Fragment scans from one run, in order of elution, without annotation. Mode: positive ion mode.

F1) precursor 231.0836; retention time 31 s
78.002   8
82.072   9
101.073   8
110.070   7
114.963   7
123.021   9
128.945   7
129.055   8
131.965   8
133.046   8
149.948   7
152.043   7
155.041   9
158.003   8
159.080   8
167.076   11
167.973   10
168.076   7
177.035   8
187.154   7
197.076   13
199.097   9
202.047   8
205.009   8
212.103   11
215.090   8
215.109   9
231.086   100

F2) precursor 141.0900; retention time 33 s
81.032   5
89.938   3
90.951   3
94.073   5
95.040   4
96.058   4
97.043   3
97.064   100
100.943   4
107.090   3
110.060   6
112.038   6
113.960   7
122.062   4
123.081   4
124.041   16
124.072   6
125.056   5
126.945   6
131.971   5
141.090   51

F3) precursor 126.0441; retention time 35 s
83.049   74
84.961   61
85.025   42
85.062   96
88.986   39
97.074   38
99.080   79
107.093   35
109.034   36
109.064   100
111.031   28
112.007   33
113.962   43

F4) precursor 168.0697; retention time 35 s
80.046   23
82.976   20
84.959   25
85.062   41
89.059   31
98.071   37
108.044   57
116.967   29
120.082   25
121.085   21
122.024   28
123.077   34
125.030   34
125.988   22
133.083   30
139.037   24
140.060   23
141.055   28
143.996   51
146.978   30
150.090   43
151.026   21
151.088   72
157.051   39
162.012   26
168.068   100

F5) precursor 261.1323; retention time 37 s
93.068   6
100.074   6
116.031   8
123.076   7
132.103   12
137.047   6
153.035   9
158.020   6
171.061   7
179.104   7
183.138   9
185.043   6
187.081   8
190.070   7
191.051   7
194.004   7
197.114   8
198.086   7
208.083   7
209.002   8
216.075   12
216.124   10
221.050   7
227.089   8
230.044   9
243.140   13
244.159   10
261.132   100

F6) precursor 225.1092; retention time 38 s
83.050   8
90.944   8
108.042   6
126.052   6
131.977   5
132.963   10
137.055   6
139.124   6
140.967   15
143.010   6
157.087   7
161.052   7
162.088   8
173.003   7
178.083   8
179.023   7
179.076   9
181.989   11
183.971   5
189.096   8
191.024   12
203.064   8
206.126   7
207.097   6
208.059   10
208.098   6
209.099   8
225.108   100

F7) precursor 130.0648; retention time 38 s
84.055   9
86.092   10
87.041   8
106.993   6
111.042   8
112.044   12
130.065   100

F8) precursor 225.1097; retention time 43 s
96.058   7
122.988   6
123.078   6
125.097   8
130.089   7
137.015   11
139.035   6
144.014   8
147.046   8
149.060   7
150.090   10
159.076   8
161.062   10
163.100   7
168.061   11
176.051   9
177.026   10
178.083   10
179.075   7
179.102   7
181.144   10
183.973   8
190.058   11
206.069   22
207.064   19
207.154   11
219.005   8
225.111   100

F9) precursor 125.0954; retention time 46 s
81.058   6
81.071   9
83.069   5
88.023   11
93.034   7
99.081   7
107.084   12
125.094   100

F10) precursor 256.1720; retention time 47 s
89.056   33
133.084   34
151.097   13
154.121   7
157.939   7
165.071   7
167.063   6
177.108   4
178.051   4
183.102   6
187.067   5
192.081   6
193.082   4
193.129   4
195.096   4
197.086   7
201.120   5
209.115   5
211.056   9
213.955   5
217.087   5
221.142   6
228.087   8
239.089   9
239.150   100
240.153   8
241.144   4
245.042   6

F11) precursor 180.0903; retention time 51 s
81.030   6
97.098   5
107.084   4
111.968   3
115.006   4
123.009   4
124.060   4
125.093   8
127.039   4
134.087   3
135.056   6
140.947   8
143.105   10
144.054   5
147.033   5
151.030   3
153.067   5
155.038   5
159.042   5
159.196   5
162.079   18
164.073   8
171.085   100
172.104   8
173.042   3
180.090   45

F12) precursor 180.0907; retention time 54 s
85.064   8
94.980   9
95.975   8
106.072   8
107.048   6
124.081   5
125.096   6
127.097   7
128.951   7
133.040   5
139.950   7
142.998   9
143.111   5
144.060   5
151.042   8
153.061   6
157.044   6
159.061   8
159.084   7
162.070   10
170.071   17
171.085   100
180.090   42

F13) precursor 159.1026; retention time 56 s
81.067   5
85.038   3
85.092   3
90.948   4
95.084   3
97.062   31
99.082   3
112.081   3
113.096   9
114.065   3
114.088   3
116.975   4
117.086   3
118.952   3
123.080   11
125.005   4
125.028   5
128.951   6
130.087   4
132.082   4
135.942   5
141.041   3
141.090   100
146.951   4
159.101   8

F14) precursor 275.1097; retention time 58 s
107.068   4
111.046   6
118.086   5
127.045   4
139.072   3
143.049   6
151.039   7
168.064   3
169.098   4
180.092   7
182.060   7
192.116   4
207.025   5
211.022   5
221.069   4
221.090   5
223.130   4
224.141   8
244.120   5
253.004   6
253.060   6
257.064   7
275.109   100

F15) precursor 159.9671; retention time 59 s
81.072   8
88.021   11
95.082   14
97.065   39
98.067   6
98.898   9
98.982   6
99.036   5
99.079   20
123.075   17
137.036   8
139.051   15
141.091   100
141.941   5
141.958   13
142.095   12
159.969   8

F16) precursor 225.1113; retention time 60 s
106.032   9
108.047   11
109.096   6
115.041   6
121.099   8
134.092   8
135.112   5
136.082   5
137.097   5
141.959   9
145.018   6
156.961   5
158.013   6
160.952   6
165.088   12
165.132   7
178.085   8
178.995   9
179.118   7
181.059   8
182.948   8
183.934   5
206.076   6
207.141   5
215.061   5
219.007   6
222.994   5
225.109   100

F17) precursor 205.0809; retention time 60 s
101.060   6
119.049   5
128.958   5
130.057   6
131.034   5
136.039   6
141.066   7
144.078   4
146.059   24
149.065   8
151.079   11
158.106   6
159.092   10
160.061   5
169.087   23
170.054   7
170.092   5
171.059   6
176.999   4
188.070   100
189.075   12
195.068   6
203.056   16

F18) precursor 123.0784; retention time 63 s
81.068   8
93.070   6
95.042   11
100.112   9
113.961   4
115.935   6
123.080   100

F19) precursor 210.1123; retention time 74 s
97.063   6
100.085   10
108.084   10
111.079   6
125.061   8
133.079   10
135.075   7
137.058   6
138.048   13
141.993   7
147.051   10
158.973   8
162.031   6
164.126   9
165.050   10
170.031   7
175.111   8
176.984   6
177.054   7
181.055   7
182.070   9
184.102   13
186.096   10
195.115   14
197.040   7
198.114   6
200.068   8
210.113   100

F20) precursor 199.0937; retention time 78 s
86.977   6
95.049   6
95.084   6
113.961   8
116.973   6
120.060   8
129.034   6
135.043   7
136.051   8
139.114   5
146.960   6
147.031   6
153.055   9
158.961   12
159.000   6
161.061   6
163.071   10
165.088   6
166.057   6
168.974   7
169.013   15
169.041   6
170.058   7
170.916   7
181.086   9
181.126   7
183.105   13
199.095   100

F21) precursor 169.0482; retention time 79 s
81.071   11
93.066   7
95.082   8
99.042   7
99.078   5
106.944   5
107.039   6
109.030   10
109.073   5
111.004   12
122.103   5
123.078   8
124.014   5
124.085   5
126.031   26
133.036   7
140.072   7
141.054   65
141.091   5
143.117   5
151.073   5
152.080   5
153.012   5
153.122   5
158.028   7
160.058   6
163.079   7
169.048   100

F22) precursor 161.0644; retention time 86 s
85.031   9
88.933   9
106.940   5
113.969   7
119.004   8
122.023   8
126.044   9
129.040   11
134.027   9
138.043   31
139.984   9
141.022   8
141.954   10
143.069   6
147.067   6
161.064   100

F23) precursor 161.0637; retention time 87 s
95.943   8
104.908   8
112.955   5
118.961   5
120.031   9
121.066   9
125.003   12
126.044   8
128.008   10
129.020   7
129.040   7
133.106   8
138.044   45
139.987   7
145.013   6
147.048   17
148.055   11
157.051   10
161.063   100

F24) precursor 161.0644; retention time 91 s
98.973   4
104.029   5
112.963   4
115.042   4
129.035   5
138.041   22
139.043   8
140.040   4
140.187   5
156.016   6
159.075   4
161.064   100

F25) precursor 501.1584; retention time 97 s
99.046   6
137.057   22
163.036   7
169.047   7
179.073   8
181.046   9
184.072   9
185.083   14
203.949   7
217.022   7
239.116   14
268.992   9
281.147   9
283.148   7
286.116   7
293.101   6
306.925   8
317.083   11
331.106   9
379.033   6
379.122   9
386.011   7
389.115   10
404.078   9
433.068   8
463.143   7
467.142   8
501.156   100

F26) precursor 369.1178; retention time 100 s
135.062   12
137.060   15
162.096   11
167.077   10
169.050   13
181.038   12
185.084   10
186.082   10
194.050   11
200.976   9
208.056   12
211.047   8
211.091   12
230.971   10
234.075   8
245.067   8
268.067   13
277.096   33
284.120   9
303.124   9
309.061   11
313.098   8
318.064   8
321.122   91
322.126   8
323.118   8
325.204   8
369.116   100

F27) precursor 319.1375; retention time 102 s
116.068   4
138.069   4
155.108   5
163.107   5
167.107   4
171.059   5
174.041   5
177.057   3
181.046   5
195.126   4
197.076   8
200.103   7
207.104   5
217.082   5
227.076   9
230.128   6
241.054   5
258.987   4
260.120   3
261.132   11
263.085   4
264.103   5
269.071   4
272.032   4
273.061   4
281.082   3
303.153   8
319.138   100

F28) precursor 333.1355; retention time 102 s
97.060   5
103.052   5
111.080   5
113.060   5
131.049   4
137.059   100
138.063   17
149.058   5
161.063   7
163.080   4
166.065   5
167.070   94
168.071   11
182.068   5
184.988   5
186.088   5
213.087   4
229.125   7
240.069   4
251.087   5
255.061   4
268.072   5
275.077   6
283.096   7
287.105   4
288.088   6
302.013   5
303.121   16

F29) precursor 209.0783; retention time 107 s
99.041   9
115.051   10
115.075   6
121.100   6
131.059   12
131.082   5
135.118   5
149.066   8
151.138   5
153.090   14
155.000   8
161.059   6
169.122   6
175.140   5
182.087   18
185.019   13
190.054   7
192.073   13
193.097   7
209.076   100

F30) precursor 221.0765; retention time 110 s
87.045   7
105.069   9
120.053   9
121.059   6
125.022   5
136.109   8
142.944   6
144.954   7
145.103   9
160.021   7
161.074   6
166.030   8
168.045   13
174.966   10
179.069   9
179.123   7
183.029   5
185.048   6
185.109   5
187.041   7
189.989   7
193.052   7
203.036   6
205.069   6
210.031   6
211.063   13
217.025   13
221.078   100

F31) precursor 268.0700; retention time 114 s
100.967   42
113.960   20
139.032   29
141.057   29
145.079   19
147.099   21
158.974   35
163.966   22
167.028   22
175.076   36
175.112   19
178.057   29
181.052   40
182.083   21
185.083   100
188.064   21
200.942   22
202.045   21
209.113   39
221.044   19
231.097   21
231.140   21
233.081   22
233.126   26
239.987   20
242.017   26
248.015   27
259.061   29

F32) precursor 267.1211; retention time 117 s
81.071   11
85.029   11
101.067   8
107.956   9
133.048   8
140.987   9
145.035   8
159.076   7
165.087   8
167.103   9
172.033   8
179.063   7
181.079   9
185.078   8
195.012   8
207.103   11
221.138   9
221.980   9
222.043   12
225.114   8
233.079   7
233.126   7
241.983   8
247.137   7
249.149   12
255.020   9
265.142   12
267.118   100

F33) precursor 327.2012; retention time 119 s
87.044   5
89.058   74
102.101   3
103.041   2
107.050   4
127.072   3
131.073   5
133.084   100
134.088   4
149.094   3
155.071   2
174.098   2
177.111   33
178.111   3
185.079   3
200.107   4
221.136   9
238.064   3
239.146   10
259.072   3
268.076   4
283.188   3
284.178   3
287.045   2
309.169   2
325.133   2
325.164   3
327.202   88

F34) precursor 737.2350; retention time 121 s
133.049   10
153.052   8
184.001   9
185.079   38
201.007   11
225.148   11
249.041   7
259.155   7
295.087   6
313.202   7
317.143   6
347.134   7
351.102   15
375.082   9
385.106   9
406.116   10
434.061   6
441.172   10
453.126   6
498.151   100
498.654   46
499.152   28
500.146   11
501.155   8
517.122   15
518.127   14
535.132   10
535.197   8

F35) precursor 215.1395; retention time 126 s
81.072   5
90.945   3
95.083   3
97.061   4
98.973   3
123.077   3
127.072   3
127.095   3
128.022   3
139.048   4
144.118   5
154.121   5
155.105   31
159.000   3
163.073   2
169.121   3
174.993   3
175.026   4
181.083   5
187.063   4
196.061   3
196.160   6
197.117   7
199.129   4
201.072   3
202.052   4
205.099   5
215.137   100

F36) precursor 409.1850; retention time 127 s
97.026   4
125.096   3
127.035   3
152.073   3
179.081   5
181.052   5
205.131   3
209.990   3
213.024   3
213.076   5
217.027   5
239.122   4
247.114   4
249.073   4
255.060   3
267.119   4
275.048   3
281.690   3
305.059   3
305.082   3
305.141   3
351.080   4
368.226   10
391.192   11
392.208   5
393.124   4
407.186   15
409.186   100

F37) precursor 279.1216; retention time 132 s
79.055   7
97.063   10
99.038   9
111.079   13
123.080   15
125.095   8
149.094   10
152.072   8
169.057   10
178.962   7
179.106   9
181.018   10
207.136   10
209.147   8
217.074   8
220.089   7
224.044   10
224.987   9
225.144   7
233.081   7
236.095   8
243.175   8
246.024   8
249.930   7
261.105   8
265.145   9
271.027   8
279.119   100

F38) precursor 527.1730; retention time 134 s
120.082   12
156.010   10
205.053   11
231.103   9
249.100   10
267.120   10
267.161   26
268.122   14
268.155   10
269.141   14
281.141   23
283.107   11
283.151   80
284.152   9
285.161   12
294.191   9
315.082   12
317.106   16
329.082   14
333.147   9
367.137   10
375.167   9
424.511   15
465.184   13
467.154   13
506.666   9
525.258   14
527.177   100

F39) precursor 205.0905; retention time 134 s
84.954   3
96.085   2
105.036   2
109.064   2
120.048   3
123.044   3
128.064   2
139.053   16
141.088   6
144.110   3
145.017   9
146.019   2
147.038   3
159.088   2
159.121   2
161.063   17
163.075   2
169.055   3
169.078   2
181.039   2
183.076   20
184.159   2
187.096   2
189.040   3
194.014   2
197.159   3
205.091   100

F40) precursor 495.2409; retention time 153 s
137.057   2
151.045   6
159.111   2
171.030   2
182.054   2
185.082   3
213.137   2
249.089   2
251.121   4
253.102   2
255.091   2
265.097   3
267.160   5
279.133   3
281.135   3
282.147   2
295.136   6
378.081   2
382.149   2
389.116   2
396.149   2
401.197   2
407.169   2
437.236   7
475.187   2
493.212   2
493.255   2
495.242   100

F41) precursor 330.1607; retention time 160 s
89.063   3
109.100   2
137.058   5
151.074   3
155.104   4
161.099   2
167.063   2
170.055   2
177.127   2
181.080   2
189.045   2
207.055   6
209.120   4
211.068   4
212.102   2
219.057   2
221.061   2
228.112   2
237.091   4
255.116   5
268.074   2
270.171   2
277.135   2
284.080   3
286.136   3
308.148   5
311.133   3
330.161   100

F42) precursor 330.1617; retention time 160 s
95.087   3
99.042   3
101.058   4
116.071   4
137.062   9
145.015   4
151.074   10
158.103   4
167.063   4
189.081   3
189.124   3
197.058   4
207.054   5
215.065   3
230.102   4
233.069   10
242.108   3
255.115   7
270.156   3
286.136   7
287.133   9
293.212   3
295.192   5
308.146   12
313.146   6
314.159   4
328.114   5
330.162   100

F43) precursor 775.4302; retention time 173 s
89.057   1
133.087   1
177.114   1
754.454   2
755.457   1
771.482   3
772.480   2
773.487   1
775.430   100

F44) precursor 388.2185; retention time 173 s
87.043   6
89.058   100
90.064   8
101.057   8
102.064   7
117.074   6
133.085   65
134.089   9
144.076   8
145.084   20
166.091   10
172.090   10
173.078   7
177.109   31
188.100   6
192.115   9
194.102   9
203.109   11
216.123   7
217.104   10
261.132   6
305.155   12
317.158   13
349.184   18
361.182   18
377.235   7
377.728   6
388.214   18

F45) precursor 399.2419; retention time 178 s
87.041   8
89.059   100
90.061   7
101.059   16
117.073   5
133.085   90
139.084   7
145.085   18
151.100   5
155.099   6
161.098   6
167.068   6
170.103   5
177.113   42
178.115   5
183.112   5
189.115   6
192.117   7
195.124   5
217.088   4
221.137   8
239.144   4
327.200   4
371.228   6
383.230   6
397.182   7
397.211   6
399.244   6

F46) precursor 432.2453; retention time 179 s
87.044   7
89.059   100
90.061   6
101.059   11
133.085   79
145.086   9
172.088   6
177.111   28
188.101   5
194.104   6
195.121   8
214.131   7
217.107   5
221.139   7
225.123   6
239.149   7
283.175   8
305.157   8
313.174   5
317.157   5
327.201   5
349.181   14
361.182   7
393.211   22
405.213   11
421.254   8
421.754   11
432.244   17

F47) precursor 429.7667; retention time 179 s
87.042   6
89.058   93
101.058   12
133.085   100
134.090   6
145.086   7
166.093   5
175.091   5
177.113   35
188.104   5
189.112   7
214.128   9
217.105   4
221.138   7
236.141   5
239.145   7
283.178   5
302.186   6
305.156   6
327.201   8
339.205   5
349.181   11
371.214   6
393.212   9
405.211   8
415.249   7
421.253   26
421.758   7

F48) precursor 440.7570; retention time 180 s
87.043   12
89.058   100
101.060   13
133.085   83
177.113   25
181.098   10
225.118   14
233.068   12
247.133   11
269.151   11
291.159   18
305.155   16
313.176   12
317.158   11
343.172   11
349.183   17
361.184   13
393.211   25
405.206   21
418.212   33
418.712   12
421.256   25
421.755   14
429.769   9
432.244   87
432.746   41
437.231   24
439.233   10

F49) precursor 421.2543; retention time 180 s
87.043   7
89.058   100
90.062   6
101.059   12
131.069   5
133.085   91
139.086   5
145.085   17
155.099   6
161.098   7
167.070   5
177.111   45
178.115   5
183.110   8
189.112   6
192.118   9
195.120   5
205.085   6
214.131   4
221.138   12
233.137   5
236.141   5
239.148   8
283.174   9
327.200   6
371.228   8
415.250   7
421.254   7

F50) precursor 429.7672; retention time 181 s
89.058   100
101.058   11
133.085   70
134.090   7
145.085   8
177.111   26
183.108   5
189.114   8
232.071   4
233.140   5
234.084   5
236.142   11
239.146   6
258.155   14
269.144   5
283.178   7
305.157   9
327.197   5
349.183   9
361.180   5
371.227   8
377.227   6
393.210   9
405.207   8
415.247   6
421.253   17
421.754   8
429.770   5

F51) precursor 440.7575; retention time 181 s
89.059   100
101.059   10
133.085   84
137.057   8
145.086   10
177.111   17
189.045   9
194.102   8
247.134   9
269.148   9
305.156   12
313.175   8
349.184   10
361.188   10
388.215   8
393.209   29
399.241   10
405.205   10
410.230   13
418.212   19
421.251   17
421.758   13
429.770   8
432.243   70
432.748   23
437.240   19
438.249   15
439.234   11
